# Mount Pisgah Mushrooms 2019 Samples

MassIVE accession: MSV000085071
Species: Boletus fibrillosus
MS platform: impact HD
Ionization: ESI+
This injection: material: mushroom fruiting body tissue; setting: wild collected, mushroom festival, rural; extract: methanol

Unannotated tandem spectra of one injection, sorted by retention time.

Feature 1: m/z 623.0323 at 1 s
269.923/40 287.936/48 289.930/50 290.916/42 291.928/40
331.943/113 351.952/56 353.946/46 393.964/217 413.971/123
415.965/115 455.983/164 457.978/46 475.990/169 477.985/308
540.004/879 541.004/77 558.013/303 623.031/1000

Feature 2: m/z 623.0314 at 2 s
269.924/45 289.930/70 291.925/38 331.945/112 349.955/41
351.951/93 393.963/220 413.969/135 415.967/110 455.984/165
457.981/58 475.988/175 477.986/360 540.005/937 541.006/101
558.016/273 623.032/1000

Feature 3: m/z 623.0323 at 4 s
289.931/52 329.945/42 331.944/97 351.952/89 353.947/39
393.963/173 395.959/45 413.971/121 415.966/119 455.981/176
457.980/67 475.988/178 477.985/351 540.004/860 541.004/95
558.015/281 623.032/1000

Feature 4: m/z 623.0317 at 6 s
269.924/40 289.930/67 290.917/45 331.943/112 351.951/76
353.945/55 393.964/188 413.970/127 415.965/123 455.983/154
457.981/55 475.990/179 477.985/330 478.981/42 540.004/884
541.005/93 558.016/289 623.031/1000

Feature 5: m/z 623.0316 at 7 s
289.933/71 290.915/46 291.928/42 331.943/77 351.951/78
393.964/216 413.969/134 415.967/117 455.982/157 457.977/55
475.988/201 477.985/383 540.004/917 541.005/91 558.015/316
623.031/1000

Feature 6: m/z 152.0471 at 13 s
68.017/143 68.950/129 70.035/65 72.999/44 81.014/73
81.984/65 82.023/43 83.032/102 84.016/66 85.055/52
86.963/100 87.964/49 95.032/1000 96.036/89 104.976/139
109.982/43 110.044/164 122.045/84 124.061/49 127.994/175
137.071/43

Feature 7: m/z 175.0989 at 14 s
70.034/1000 71.018/60 72.050/67 116.045/147 130.072/187
158.071/44 175.098/48

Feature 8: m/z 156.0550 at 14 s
68.017/96 81.014/112 82.023/250 83.031/457 93.016/415
95.032/931 96.035/58 110.045/1000 111.046/65 154.110/112

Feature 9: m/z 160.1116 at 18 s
60.048/62 70.033/43 72.049/79 77.006/40 79.023/38
83.020/345 84.016/129 84.051/176 84.998/194 90.028/55
95.031/66 98.032/110 100.048/272 101.033/708 102.064/452
103.012/211 103.068/38 114.067/35 117.032/78 126.106/70
142.040/46 160.111/1000

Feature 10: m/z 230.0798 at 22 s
99.994/112 127.008/1000 128.010/55 142.063/96 143.004/64
186.088/55

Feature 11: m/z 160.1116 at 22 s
72.050/92 81.999/169 83.020/339 84.016/66 84.051/70
86.031/58 87.015/219 96.051/75 98.033/68 98.070/75
100.012/85 100.049/56 101.032/627 102.063/70 103.012/54
114.029/127 115.015/77 117.030/99 128.010/71 130.042/98
131.031/55 132.019/82 158.094/103 160.112/1000

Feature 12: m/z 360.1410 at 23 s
84.999/728 95.032/94 97.000/207 109.002/146 112.996/207
124.991/76 126.000/271 127.010/1000 128.010/68 128.047/92
136.051/92 138.033/70 145.027/644 151.009/90 152.035/72
153.025/106 163.038/149 164.018/75 165.035/99 179.007/456
181.023/336 184.072/203 185.078/863 186.085/309 187.090/78
195.041/427 211.039/80 213.054/68 225.016/186 236.132/156
239.033/94 255.068/138 257.044/628 273.040/85 284.096/78
316.121/355

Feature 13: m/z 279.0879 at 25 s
84.015/725 84.999/44 86.997/81 102.028/152 104.026/523
122.035/91 130.025/162 130.992/55 133.008/1000 135.005/44
150.036/323 167.060/40 168.045/448 169.048/44 170.043/76
216.052/112

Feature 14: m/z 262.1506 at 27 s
83.029/68 84.015/261 84.052/59 84.999/1000 86.002/55
86.031/66 86.066/128 87.001/54 88.082/134 98.032/57
103.013/41 105.042/207 110.034/47 122.040/46 128.044/53
129.053/48 130.024/77 132.077/145 133.007/98 144.044/78
144.079/154 145.026/52 167.060/97 168.045/125 181.115/41
182.117/46 185.067/42 203.072/75 228.107/61 262.150/226

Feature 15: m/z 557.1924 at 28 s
104.026/161 130.025/90 133.007/236 150.036/1000 151.038/60
152.033/45 216.052/127 262.061/133 266.125/58 279.088/931
280.091/122 281.086/63

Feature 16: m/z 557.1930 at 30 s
104.025/174 130.025/76 133.008/265 150.036/1000 151.039/76
152.032/47 216.052/139 262.060/137 266.124/45 279.088/936
280.090/125 281.086/51

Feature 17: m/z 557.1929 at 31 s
104.026/175 130.025/95 133.007/238 150.036/1000 151.038/80
152.032/47 216.052/141 262.060/135 279.088/970 280.091/130
281.084/55

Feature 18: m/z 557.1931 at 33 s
104.026/160 130.026/73 133.008/250 150.036/1000 151.038/65
152.032/45 216.051/133 262.060/144 279.088/896 280.091/129
281.086/54

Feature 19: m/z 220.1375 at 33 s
84.015/43 86.031/113 86.067/134 90.025/65 96.018/44
97.997/58 105.042/83 108.042/53 110.040/47 114.028/80
120.056/63 124.051/105 128.046/54 130.099/75 142.063/42
142.100/200 146.058/923 147.062/62 162.033/54 184.114/249
185.061/78 186.071/48 202.090/50 202.126/1000 203.100/131
203.130/78 220.136/56

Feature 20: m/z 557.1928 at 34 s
104.026/178 130.025/81 133.008/270 150.036/1000 151.039/65
168.044/42 216.052/139 262.061/138 266.125/88 279.088/898
280.090/117 281.087/47

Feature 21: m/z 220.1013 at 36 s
69.998/62 72.012/61 84.013/47 85.036/59 86.030/43
86.067/147 88.082/43 90.026/108 95.021/113 96.053/56
97.996/149 98.032/46 100.049/58 105.042/176 107.033/65
108.040/87 114.029/90 124.050/319 128.046/130 132.020/59
132.077/46 138.032/46 142.063/166 142.099/243 146.058/758
147.062/59 184.076/83 184.112/232 185.062/103 186.069/129
202.088/102 202.126/1000 203.100/41 203.128/85

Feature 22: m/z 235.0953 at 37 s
74.029/54 84.015/913 84.999/86 86.002/41 86.069/59
89.013/1000 96.016/104 98.032/132 105.043/242 106.042/60
120.055/143 124.051/501 130.026/109 141.079/48 150.033/59
172.057/144 218.067/217 233.142/41

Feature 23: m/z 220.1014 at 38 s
69.998/96 72.012/84 83.018/60 84.999/66 86.030/114
86.067/213 90.027/112 95.022/167 96.051/96 97.996/280
100.085/78 105.042/245 108.042/167 110.033/56 114.030/64
120.056/107 122.072/53 124.050/531 128.047/223 130.099/72
132.020/57 132.078/88 142.063/179 142.099/237 146.058/885
147.063/87 156.079/62 162.034/84 184.076/79 184.112/260
185.061/104 186.069/164 202.089/163 202.126/1000 203.129/67
218.122/76

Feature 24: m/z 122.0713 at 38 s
77.008/565 78.011/55 79.024/375 95.021/253 103.027/711
104.031/91 105.018/318 105.043/1000 106.046/116

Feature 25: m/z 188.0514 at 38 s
86.067/141 91.025/211 115.028/381 116.034/104 117.040/108
118.040/1000 119.042/53 127.007/55 127.030/42 142.043/210
143.050/524 144.057/187 146.037/317 170.039/83

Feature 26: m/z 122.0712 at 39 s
77.008/541 78.012/55 79.024/425 80.027/53 95.021/230
103.027/732 104.031/74 105.017/348 105.043/1000 106.046/147

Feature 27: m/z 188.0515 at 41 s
86.067/47 91.025/151 115.029/310 116.035/63 117.032/194
118.040/1000 119.043/42 132.056/43 142.042/214 143.050/556
144.056/312 146.037/342 170.039/70

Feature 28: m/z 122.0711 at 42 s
77.008/600 78.012/51 79.024/402 80.027/43 95.021/243
103.027/707 104.031/106 105.018/402 105.043/1000 106.046/138

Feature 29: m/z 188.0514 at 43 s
91.025/220 115.028/305 116.034/107 117.032/139 118.039/1000
119.043/66 142.042/178 143.050/671 144.057/212 146.038/233
155.038/55 170.038/95

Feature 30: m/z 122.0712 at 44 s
77.008/673 78.011/46 79.024/480 80.028/47 95.021/294
103.027/816 104.031/98 105.018/422 105.043/1000 106.047/113

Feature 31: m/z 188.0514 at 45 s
91.025/204 115.028/319 116.032/80 117.032/175 118.039/1000
119.042/73 139.022/57 142.042/240 143.049/770 144.057/233
146.037/334 170.040/82

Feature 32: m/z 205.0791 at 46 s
91.025/71 105.042/164 115.028/166 117.035/76 118.039/1000
119.043/68 130.040/138 132.056/219 142.042/189 143.050/332
144.057/357 146.037/846 147.039/67 159.070/115 170.039/152
188.051/115

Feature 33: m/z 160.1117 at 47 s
91.024/62 103.026/59 112.048/48 115.028/185 117.040/174
118.038/50 120.028/41 128.025/41 130.041/63 132.054/51
143.049/386 144.057/1000 145.062/50 155.039/69 160.110/77

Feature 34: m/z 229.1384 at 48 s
69.038/113 70.034/561 72.049/294 84.052/60 84.933/49
84.998/440 86.067/668 89.014/46 95.031/60 99.992/49
105.043/122 115.097/47 116.045/1000 123.037/44 124.967/49
126.000/48 127.007/572 128.013/62 132.075/53 138.069/51
139.025/58 139.981/43 140.997/67 144.056/81 152.049/50
164.052/45 167.097/44 168.062/57 170.055/92 181.116/75
182.976/52 185.051/93 209.147/56 211.124/49 212.055/73
229.139/85

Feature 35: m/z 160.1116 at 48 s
91.025/60 115.028/210 117.042/203 127.029/40 142.042/41
143.050/419 144.058/1000 155.039/116

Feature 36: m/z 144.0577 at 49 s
90.017/59 91.025/324 103.026/64 105.017/34 115.028/745
116.033/152 117.035/445 118.039/96 127.029/127 128.026/149
129.027/62 142.042/192 144.057/1000

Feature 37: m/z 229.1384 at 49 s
69.038/52 70.033/517 72.049/239 84.050/52 84.999/428
86.068/696 89.013/70 91.026/57 93.016/47 95.033/42
99.997/72 110.043/71 114.067/67 116.044/1000 117.043/49
124.989/44 127.008/488 128.013/44 138.033/47 143.004/60
144.054/45 151.099/43 157.040/118 181.117/71 185.076/41
186.085/49 227.119/46 227.162/70 229.137/79

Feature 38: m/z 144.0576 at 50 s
77.008/55 89.010/53 90.016/42 91.026/350 103.026/59
115.028/826 116.033/181 117.034/495 118.037/71 127.030/119
128.026/110 129.029/44 142.042/137 144.057/1000

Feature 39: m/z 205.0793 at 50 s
91.026/102 115.028/159 117.033/104 118.039/1000 119.043/45
130.040/162 132.056/304 142.042/211 143.050/396 144.057/376
146.037/881 147.040/56 159.070/187 170.039/176 188.051/131

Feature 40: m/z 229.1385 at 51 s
69.038/103 70.033/885 72.049/354 84.053/70 84.999/434
86.033/42 86.067/953 89.014/60 91.027/59 93.040/47
99.990/58 102.029/47 104.077/42 105.043/122 111.029/99
116.045/1000 117.048/78 127.008/592 128.009/59 135.033/48
138.029/48 139.027/79 141.993/66 148.056/44 157.041/103
157.073/45 167.040/40 173.058/58 181.110/135 186.087/47
212.058/43 227.125/45 227.157/73 229.135/110
